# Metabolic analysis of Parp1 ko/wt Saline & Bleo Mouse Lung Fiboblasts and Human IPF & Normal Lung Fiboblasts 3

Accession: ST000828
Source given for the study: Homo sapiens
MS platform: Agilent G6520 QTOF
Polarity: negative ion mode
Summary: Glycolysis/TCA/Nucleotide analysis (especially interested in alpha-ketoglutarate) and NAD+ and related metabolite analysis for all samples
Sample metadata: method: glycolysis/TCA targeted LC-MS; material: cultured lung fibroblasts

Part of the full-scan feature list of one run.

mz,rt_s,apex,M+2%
150.943,1233,8.3e2,-
286.841,1233,8.0e2,-
288.907,1234,1.5e3,-
171.136,1234,7.1e2,-
281.247,1235,8.1e2,-
487.284,1236,9.2e2,-
206.868,1237,9.6e2,-
246.891,1238,1.9e3,-
208.070,1238,9.0e2,-
174.954,1239,2.5e3,-
274.052,1239,1.1e3,-
442.015,1239,1.0e3,-
171.103,1239,8.2e2,-
256.236,1240,1.6e3,-
288.911,1240,1.4e3,-
158.985,1240,7.2e2,-
248.042,1241,1.6e3,-
188.904,1242,8.1e2,-
310.899,1243,9.7e2,-
325.018,1244,1.8e3,-
330.906,1246,9.1e2,-
259.018,1246,7.6e2,-
270.932,1247,1.7e3,-
170.908,1247,9.7e2,-
135.033,1247,7.1e2,-
193.051,1248,7.7e2,-
286.910,1250,3.2e3,-
766.105,1250,8.1e2,-
1005.969,1251,7.6e2,-
382.547,1252,1.2e3,-
250.980,1252,8.0e2,-
325.018,1254,1.8e3,-
984.005,1254,1.0e3,-
188.901,1254,9.5e2,-
286.836,1255,7.6e2,-
959.981,1257,1.6e3,-
270.879,1258,1.4e3,-
176.046,1260,1.0e3,-
156.944,1260,1.0e3,-
426.021,1261,1.8e3,-
